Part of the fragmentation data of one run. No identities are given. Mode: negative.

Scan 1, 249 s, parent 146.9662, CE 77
45.994 ... 4; 61.988 ... 100; 71.050 ... 13

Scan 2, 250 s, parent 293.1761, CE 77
71.014 ... 8; 96.961 ... 2; 177.094 ... 2; 192.117 ... 6; 193.161 ... 5; 220.147 ... 51; 221.155 ... 100; 221.183 ... 5; 236.075 ... 3; 236.106 ... 62; 236.134 ... 4; 293.179 ... 4

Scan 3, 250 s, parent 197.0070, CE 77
76.970 ... 7; 87.009 ... 100; 92.015 ... 6; 167.082 ... 5; 178.985 ... 19

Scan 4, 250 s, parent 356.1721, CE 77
100.989 ... 85; 126.415 ... 86; 170.354 ... 88; 306.189 ... 86; 317.767 ... 100

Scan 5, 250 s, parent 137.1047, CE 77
42.963 ... 2; 134.022 ... 3; 137.105 ... 100

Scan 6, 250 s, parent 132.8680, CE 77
48.153 ... 4; 63.926 ... 4; 132.868 ... 100

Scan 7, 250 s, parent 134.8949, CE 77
95.131 ... 5; 99.926 ... 15; 134.895 ... 100

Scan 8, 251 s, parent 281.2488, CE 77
277.958 ... 14; 281.248 ... 100

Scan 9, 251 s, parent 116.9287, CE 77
99.926 ... 41; 116.929 ... 100

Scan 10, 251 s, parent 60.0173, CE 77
59.985 ... 1; 60.017 ... 100

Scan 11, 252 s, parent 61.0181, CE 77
61.018 ... 100

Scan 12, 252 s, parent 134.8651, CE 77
88.483 ... 4; 99.926 ... 6; 134.866 ... 100

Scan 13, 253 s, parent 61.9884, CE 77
45.994 ... 6; 61.988 ... 100

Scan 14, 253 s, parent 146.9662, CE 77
45.994 ... 4; 61.988 ... 100; 71.050 ... 8

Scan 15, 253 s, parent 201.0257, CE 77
53.018 ... 10; 59.014 ... 100; 88.041 ... 14

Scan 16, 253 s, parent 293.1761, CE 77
70.066 ... 3; 71.014 ... 5; 192.116 ... 6; 193.159 ... 3; 220.147 ... 46; 221.155 ... 100; 221.183 ... 5; 236.106 ... 73; 293.179 ... 4

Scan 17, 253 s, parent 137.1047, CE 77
94.981 ... 2; 137.105 ... 100

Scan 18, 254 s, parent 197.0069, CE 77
47.970 ... 7; 60.940 ... 7; 76.896 ... 9; 76.970 ... 7; 87.009 ... 100; 178.983 ... 15

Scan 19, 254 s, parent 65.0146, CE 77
47.008 ... 1; 65.015 ... 100

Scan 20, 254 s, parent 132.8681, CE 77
61.052 ... 5; 65.015 ... 12; 106.041 ... 9; 132.868 ... 100

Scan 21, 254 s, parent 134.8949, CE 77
40.988 ... 8; 99.926 ... 17; 134.895 ... 100

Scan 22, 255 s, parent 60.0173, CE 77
59.986 ... 1; 60.017 ... 100

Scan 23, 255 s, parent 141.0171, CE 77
59.014 ... 100

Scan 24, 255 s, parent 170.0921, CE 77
72.009 ... 47; 97.076 ... 6; 109.076 ... 14; 153.066 ... 100; 170.092 ... 63

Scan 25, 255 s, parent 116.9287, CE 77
77.973 ... 5; 88.083 ... 6; 99.926 ... 35; 116.929 ... 100

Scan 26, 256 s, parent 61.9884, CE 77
45.994 ... 6; 61.988 ... 100

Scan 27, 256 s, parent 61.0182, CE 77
52.921 ... 1; 61.018 ... 100

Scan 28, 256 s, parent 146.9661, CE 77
45.994 ... 5; 61.988 ... 100; 71.050 ... 9

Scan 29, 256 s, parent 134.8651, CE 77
57.771 ... 4; 60.286 ... 3; 89.678 ... 4; 95.510 ... 3; 99.926 ... 10; 134.866 ... 100

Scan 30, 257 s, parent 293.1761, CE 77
64.067 ... 3; 71.014 ... 5; 96.961 ... 3; 192.116 ... 7; 220.147 ... 54; 220.174 ... 3; 221.155 ... 100; 236.105 ... 65; 236.134 ... 4

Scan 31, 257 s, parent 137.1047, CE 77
40.635 ... 1; 47.251 ... 2; 49.091 ... 2; 68.365 ... 1; 86.134 ... 2; 115.688 ... 2; 117.426 ... 2; 121.618 ... 2; 131.234 ... 2; 137.105 ... 100

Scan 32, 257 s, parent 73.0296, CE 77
53.177 ... 4; 73.030 ... 100

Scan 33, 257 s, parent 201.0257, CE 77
59.014 ... 100; 77.221 ... 9; 77.315 ... 10; 88.041 ... 10; 100.542 ... 9

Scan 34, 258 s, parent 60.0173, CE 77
59.985 ... 1; 60.017 ... 100

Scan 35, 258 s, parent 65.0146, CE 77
64.007 ... 3; 65.015 ... 100

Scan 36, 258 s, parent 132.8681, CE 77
56.891 ... 4; 65.015 ... 7; 66.715 ... 4; 78.472 ... 4; 100.305 ... 5; 132.868 ... 100

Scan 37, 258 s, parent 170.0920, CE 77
72.009 ... 47; 97.076 ... 8; 109.076 ... 15; 153.066 ... 100; 170.092 ... 57

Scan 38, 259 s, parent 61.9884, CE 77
45.994 ... 7; 61.989 ... 100

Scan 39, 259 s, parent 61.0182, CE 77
61.018 ... 100

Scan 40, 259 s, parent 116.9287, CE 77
50.025 ... 7; 63.973 ... 6; 99.926 ... 35; 116.929 ... 100

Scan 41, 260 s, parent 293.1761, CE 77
71.014 ... 6; 72.908 ... 2; 96.960 ... 3; 147.044 ... 2; 148.054 ... 2; 192.116 ... 5; 220.147 ... 40; 221.155 ... 100; 221.183 ... 5; 236.106 ... 71; 274.882 ... 4; 293.178 ... 4

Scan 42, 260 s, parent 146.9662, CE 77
45.994 ... 5; 61.988 ... 100; 71.050 ... 9

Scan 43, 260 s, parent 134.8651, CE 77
48.077 ... 3; 55.894 ... 4; 99.926 ... 7; 134.866 ... 100

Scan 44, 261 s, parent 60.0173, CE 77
60.017 ... 100

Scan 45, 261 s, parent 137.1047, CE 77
74.105 ... 1; 74.974 ... 1; 90.096 ... 2; 101.096 ... 1; 118.011 ... 1; 137.105 ... 100

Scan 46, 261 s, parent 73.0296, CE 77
41.393 ... 4; 73.030 ... 100

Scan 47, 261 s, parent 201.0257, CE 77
48.865 ... 9; 59.014 ... 100

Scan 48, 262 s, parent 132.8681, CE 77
40.259 ... 3; 44.250 ... 3; 48.689 ... 3; 132.868 ... 100

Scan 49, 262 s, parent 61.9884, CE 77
45.994 ... 7; 61.988 ... 100

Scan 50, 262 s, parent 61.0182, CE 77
61.018 ... 100

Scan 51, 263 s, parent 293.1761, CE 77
71.014 ... 5; 80.026 ... 3; 192.117 ... 7; 193.161 ... 6; 220.147 ... 53; 221.155 ... 100; 236.105 ... 72; 293.179 ... 4

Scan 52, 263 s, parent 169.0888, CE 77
42.231 ... 40; 48.541 ... 36; 49.393 ... 36; 152.063 ... 100; 169.089 ... 88

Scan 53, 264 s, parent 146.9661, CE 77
45.994 ... 4; 61.988 ... 100; 71.050 ... 8

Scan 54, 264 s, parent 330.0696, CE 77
56.859 ... 49; 61.666 ... 44; 61.989 ... 100; 136.157 ... 41

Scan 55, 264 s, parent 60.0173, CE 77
60.017 ... 100

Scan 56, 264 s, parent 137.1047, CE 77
46.951 ... 1; 90.096 ... 2; 115.910 ... 1; 137.105 ... 100

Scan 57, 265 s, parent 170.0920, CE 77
72.009 ... 45; 97.076 ... 7; 109.076 ... 5; 153.065 ... 100; 170.092 ... 74

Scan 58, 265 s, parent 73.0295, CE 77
40.865 ... 4; 73.030 ... 100

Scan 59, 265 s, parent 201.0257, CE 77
59.014 ... 100; 81.777 ... 8; 114.185 ... 8; 163.464 ... 8; 193.438 ... 9

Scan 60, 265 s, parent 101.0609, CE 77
45.295 ... 10; 101.061 ... 100

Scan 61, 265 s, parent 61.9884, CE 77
45.994 ... 7; 61.988 ... 100

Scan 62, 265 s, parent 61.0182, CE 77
61.018 ... 100

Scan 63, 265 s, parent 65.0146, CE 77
52.131 ... 3; 65.015 ... 100

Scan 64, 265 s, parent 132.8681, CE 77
64.941 ... 4; 65.015 ... 4; 89.107 ... 3; 109.916 ... 3; 132.868 ... 100

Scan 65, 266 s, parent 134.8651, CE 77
53.039 ... 3; 99.926 ... 6; 134.866 ... 100

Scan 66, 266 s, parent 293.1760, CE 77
60.921 ... 2; 71.014 ... 6; 136.088 ... 3; 192.116 ... 6; 193.160 ... 4; 220.147 ... 46; 221.155 ... 100; 236.105 ... 51; 236.134 ... 4; 237.988 ... 3; 293.178 ... 3

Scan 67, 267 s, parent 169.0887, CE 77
63.832 ... 40; 118.223 ... 37; 118.488 ... 36; 128.712 ... 36; 152.062 ... 100

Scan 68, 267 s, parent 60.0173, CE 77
60.017 ... 100

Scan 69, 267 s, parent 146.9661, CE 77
45.994 ... 5; 61.988 ... 100; 71.050 ... 7

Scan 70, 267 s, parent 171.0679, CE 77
43.735 ... 45; 47.154 ... 48; 68.434 ... 56; 77.183 ... 50; 86.483 ... 57; 93.449 ... 46; 96.455 ... 46; 154.069 ... 100

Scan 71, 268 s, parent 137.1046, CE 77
70.938 ... 1; 121.086 ... 1; 137.105 ... 100

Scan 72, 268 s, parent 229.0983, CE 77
50.856 ... 81; 51.578 ... 66; 54.735 ... 69; 61.103 ... 71; 77.340 ... 71; 100.040 ... 100

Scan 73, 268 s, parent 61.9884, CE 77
45.994 ... 7; 61.988 ... 100

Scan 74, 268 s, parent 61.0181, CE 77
61.018 ... 100

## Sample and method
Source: Escherichia coli
Acquired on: Thermo Orbitrap Exploris 240
Preparation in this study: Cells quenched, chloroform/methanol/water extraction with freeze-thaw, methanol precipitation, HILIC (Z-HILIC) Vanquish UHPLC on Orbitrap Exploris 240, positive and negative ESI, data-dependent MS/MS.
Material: bacterial cell pellet
Strain: clinical isolate
Dose: 4x MIC
Time: 4 h
Project: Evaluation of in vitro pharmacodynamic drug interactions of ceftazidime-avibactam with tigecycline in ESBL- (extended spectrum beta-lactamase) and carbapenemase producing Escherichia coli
